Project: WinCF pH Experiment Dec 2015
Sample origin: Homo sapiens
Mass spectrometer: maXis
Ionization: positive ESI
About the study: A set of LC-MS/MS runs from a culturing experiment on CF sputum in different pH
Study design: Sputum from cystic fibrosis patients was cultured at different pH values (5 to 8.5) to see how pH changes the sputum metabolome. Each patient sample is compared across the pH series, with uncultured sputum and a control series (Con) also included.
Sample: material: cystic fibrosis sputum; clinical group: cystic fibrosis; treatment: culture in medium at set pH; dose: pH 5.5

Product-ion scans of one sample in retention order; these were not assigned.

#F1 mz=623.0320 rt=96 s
169.0914 ... 14%
188.0708 ... 20%
245.1003 ... 13%
249.0625 ... 18%
333.9598 ... 21%
341.0142 ... 16%
356.1950 ... 14%
356.7918 ... 15%
362.9841 ... 16%
384.9792 ... 25%
410.9593 ... 19%
416.9438 ... 18%
442.1617 ... 14%
447.2089 ... 16%
454.2316 ... 16%
455.9916 ... 13%
467.1555 ... 20%
475.9954 ... 19%
477.0727 ... 19%
477.9835 ... 15%
490.9538 ... 13%
491.8263 ... 20%
494.0110 ... 23%
520.9090 ... 19%
532.7310 ... 18%
540.0090 ... 79%
540.9976 ... 16%
541.0309 ... 21%
542.0166 ... 18%
558.0220 ... 23%
560.0236 ... 20%
563.9540 ... 19%
566.1324 ... 13%
567.7654 ... 15%
621.1942 ... 16%
623.0335 ... 100%

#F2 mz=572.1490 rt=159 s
110.0370 ... 7%
111.0472 ... 7%
112.0520 ... 7%
122.0592 ... 7%
126.0533 ... 12%
127.0496 ... 13%
135.0294 ... 12%
136.0647 ... 7%
152.0541 ... 100%
153.0610 ... 20%
155.0748 ... 9%
166.0498 ... 8%
166.1011 ... 7%
171.0762 ... 12%
172.0720 ... 8%
178.1510 ... 7%
179.0756 ... 8%
187.1260 ... 7%
190.0881 ... 12%
204.0816 ... 12%
216.0926 ... 8%
217.1126 ... 8%
226.1963 ... 8%
270.1074 ... 8%
286.1317 ... 12%
326.1266 ... 10%
355.1588 ... 7%
373.6932 ... 7%
379.1391 ... 7%
380.1229 ... 7%
405.1927 ... 7%
410.1779 ... 7%
438.2328 ... 7%
472.0060 ... 8%
512.2656 ... 8%
559.2288 ... 8%

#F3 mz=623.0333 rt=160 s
112.0506 ... 34%
115.0835 ... 24%
126.0600 ... 18%
139.0583 ... 19%
144.0652 ... 27%
153.0483 ... 19%
185.1245 ... 22%
186.0740 ... 26%
192.0721 ... 27%
204.0881 ... 29%
205.0910 ... 20%
216.0867 ... 20%
243.1219 ... 25%
286.1417 ... 19%
305.0416 ... 24%
353.1737 ... 16%
376.1105 ... 16%
448.2142 ... 29%
456.1444 ... 18%
456.2208 ... 20%
482.7820 ... 20%
490.6719 ... 15%
492.0644 ... 54%
493.0884 ... 17%
497.5033 ... 17%
501.2749 ... 16%
514.3058 ... 27%
527.2484 ... 19%
540.0190 ... 15%
588.3017 ... 21%
602.3579 ... 19%
604.2915 ... 23%
615.7954 ... 29%
616.2000 ... 19%
620.7582 ... 18%
623.0263 ... 100%

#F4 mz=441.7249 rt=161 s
96.0426 ... 13%
106.0452 ... 10%
112.0500 ... 11%
114.0388 ... 9%
116.0751 ... 10%
127.0507 ... 11%
136.0607 ... 78%
136.0832 ... 13%
137.0662 ... 10%
152.0567 ... 100%
152.0843 ... 11%
153.0409 ... 10%
168.0660 ... 13%
188.1062 ... 10%
216.0844 ... 54%
217.0873 ... 10%
229.1027 ... 11%
230.0695 ... 10%
248.1597 ... 10%
250.7941 ... 10%
254.1042 ... 10%
259.0941 ... 12%
266.0875 ... 11%
285.1580 ... 12%
292.1551 ... 11%
302.1749 ... 11%
306.1098 ... 10%
323.1786 ... 13%
330.1814 ... 10%
353.1624 ... 12%
353.1886 ... 11%
361.0097 ... 12%
364.1629 ... 10%
370.0437 ... 11%
384.9518 ... 10%
433.2034 ... 10%

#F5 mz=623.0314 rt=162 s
112.0504 ... 60%
127.0597 ... 45%
131.0750 ... 52%
136.0611 ... 61%
138.0569 ... 57%
144.0605 ... 45%
153.0484 ... 46%
168.0668 ... 42%
186.0752 ... 51%
199.1337 ... 43%
204.0866 ... 98%
217.1256 ... 55%
231.1293 ... 53%
274.1114 ... 42%
348.1707 ... 46%
384.1958 ... 52%
391.1668 ... 46%
415.2585 ... 59%
424.9968 ... 42%
436.1796 ... 48%
439.7074 ... 50%
456.2075 ... 45%
461.0659 ... 58%
477.6984 ... 58%
478.0721 ... 46%
489.5455 ... 67%
511.2810 ... 66%
512.0658 ... 47%
513.2562 ... 48%
529.6752 ... 45%
536.2057 ... 49%
542.9104 ... 62%
561.1724 ... 51%
568.2347 ... 45%
619.8376 ... 45%
623.0326 ... 100%

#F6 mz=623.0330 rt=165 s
112.0509 ... 44%
116.0688 ... 22%
129.0957 ... 18%
136.0636 ... 22%
138.0569 ... 24%
144.0629 ... 22%
152.0555 ... 25%
155.0835 ... 19%
165.0984 ... 19%
186.0723 ... 19%
203.1031 ... 18%
204.0874 ... 23%
205.0654 ... 23%
217.1184 ... 22%
221.1099 ... 24%
281.1366 ... 24%
288.1259 ... 22%
300.1088 ... 22%
323.2218 ... 19%
338.2020 ... 19%
357.1826 ... 22%
365.1349 ... 19%
384.1802 ... 19%
432.2278 ... 19%
438.1872 ... 22%
445.1935 ... 26%
469.0439 ... 25%
514.7796 ... 21%
534.1592 ... 19%
544.7091 ... 23%
548.2549 ... 27%
563.1708 ... 21%
588.4274 ... 25%
620.7882 ... 20%
621.2440 ... 21%
623.0300 ... 100%

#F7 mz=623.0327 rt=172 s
114.0517 ... 29%
130.0846 ... 30%
136.0617 ... 34%
138.0546 ... 33%
139.0631 ... 29%
169.1407 ... 29%
171.0775 ... 80%
187.1044 ... 28%
195.0759 ... 32%
203.0999 ... 35%
216.0841 ... 46%
227.1176 ... 33%
260.1353 ... 32%
267.1069 ... 27%
283.1335 ... 27%
286.1364 ... 58%
287.1389 ... 28%
298.0976 ... 28%
300.1743 ... 28%
325.1941 ... 40%
334.1453 ... 28%
374.0856 ... 27%
383.6701 ... 33%
388.1846 ... 31%
414.9468 ... 29%
431.7239 ... 39%
438.2539 ... 28%
456.2021 ... 80%
471.1387 ... 27%
476.0042 ... 51%
507.1810 ... 29%
511.2497 ... 27%
539.2806 ... 33%
540.0042 ... 83%
573.3261 ... 27%
623.0273 ... 100%

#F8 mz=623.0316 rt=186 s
116.0688 ... 14%
129.1048 ... 21%
136.0579 ... 21%
138.0580 ... 24%
159.8761 ... 21%
189.0865 ... 14%
218.9250 ... 15%
246.9121 ... 15%
248.9718 ... 16%
283.1034 ... 14%
356.2216 ... 20%
356.8259 ... 14%
361.1310 ... 34%
367.1207 ... 14%
416.8929 ... 22%
431.0633 ... 19%
433.7006 ... 14%
435.1383 ... 16%
446.6588 ... 23%
451.1866 ... 16%
455.9835 ... 31%
468.0243 ... 16%
475.9926 ... 41%
480.2568 ... 15%
508.2337 ... 17%
523.9629 ... 14%
531.6629 ... 15%
540.0052 ... 100%
558.0292 ... 20%
558.9990 ... 18%
562.8456 ... 15%
592.1756 ... 14%
595.2902 ... 17%
595.9840 ... 17%
621.1451 ... 19%
623.0279 ... 77%

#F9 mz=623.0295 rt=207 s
106.0494 ... 21%
126.0534 ... 47%
138.0569 ... 21%
143.1125 ... 22%
158.9574 ... 25%
169.0993 ... 22%
187.0718 ... 18%
187.1065 ... 52%
192.0778 ... 20%
193.0792 ... 19%
204.0817 ... 19%
213.1224 ... 25%
224.0996 ... 20%
244.1212 ... 26%
257.1238 ... 19%
279.0972 ... 26%
284.0440 ... 24%
314.1620 ... 22%
359.1014 ... 20%
359.2445 ... 19%
375.1553 ... 19%
386.2053 ... 18%
396.1801 ... 19%
407.2163 ... 19%
416.2639 ... 27%
427.0156 ... 21%
431.0261 ... 22%
454.2362 ... 21%
457.0410 ... 24%
457.2706 ... 21%
474.2073 ... 24%
507.0243 ... 21%
583.0487 ... 18%
594.7471 ... 21%
604.2383 ... 22%
623.0302 ... 100%

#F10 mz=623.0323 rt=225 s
95.0254 ... 37%
120.0842 ... 47%
129.1051 ... 62%
141.0699 ... 37%
159.1104 ... 32%
161.0571 ... 34%
181.0602 ... 34%
187.1425 ... 33%
203.0607 ... 30%
207.1260 ... 36%
213.1259 ... 33%
217.1227 ... 44%
226.1158 ... 32%
256.1016 ... 31%
302.0819 ... 30%
310.9111 ... 35%
328.1043 ... 29%
341.9964 ... 32%
344.1541 ... 42%
358.1828 ... 32%
389.0702 ... 37%
415.9679 ... 33%
448.8840 ... 30%
455.1560 ... 32%
467.0914 ... 31%
474.2636 ... 34%
477.9853 ... 55%
478.1592 ... 29%
485.7791 ... 36%
517.2182 ... 31%
540.0126 ... 85%
541.0131 ... 44%
558.0258 ... 30%
568.8083 ... 38%
581.2308 ... 29%
623.0278 ... 100%

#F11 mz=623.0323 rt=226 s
125.9886 ... 34%
130.0868 ... 39%
136.0763 ... 34%
138.0569 ... 45%
157.0981 ... 39%
159.0902 ... 35%
164.9834 ... 41%
175.0944 ... 35%
178.0450 ... 38%
185.0921 ... 39%
207.1087 ... 34%
226.0051 ... 41%
230.1631 ... 44%
241.1422 ... 35%
245.0724 ... 34%
253.0565 ... 41%
268.9782 ... 40%
291.9344 ... 34%
306.0091 ... 36%
313.1056 ... 33%
326.9565 ... 35%
345.1689 ... 35%
346.1261 ... 34%
367.1395 ... 34%
380.1912 ... 41%
401.4122 ... 41%
402.8912 ... 38%
410.8869 ... 43%
455.1813 ... 37%
476.8471 ... 44%
532.7954 ... 40%
539.9973 ... 100%
558.0239 ... 38%
581.8586 ... 33%
602.0800 ... 38%
623.0319 ... 92%

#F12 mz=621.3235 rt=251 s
120.0811 ... 35%
143.1203 ... 21%
171.0514 ... 11%
171.1086 ... 15%
185.0521 ... 11%
189.0481 ... 12%
189.1192 ... 16%
190.1321 ... 11%
209.1277 ... 11%
227.1708 ... 16%
233.1677 ... 11%
239.2567 ... 10%
258.1419 ... 27%
259.1484 ... 20%
263.0989 ... 21%
283.9836 ... 10%
284.1076 ... 11%
284.2001 ... 10%
286.1372 ... 53%
287.1447 ... 12%
296.1614 ... 10%
299.1349 ... 10%
320.1210 ... 68%
349.1544 ... 12%
371.2250 ... 20%
387.2026 ... 21%
388.1830 ... 21%
399.2184 ... 27%
400.0592 ... 11%
405.2109 ... 100%
406.2122 ... 40%
433.2051 ... 36%
479.9821 ... 11%
518.2833 ... 27%
525.9439 ... 11%
539.9999 ... 16%
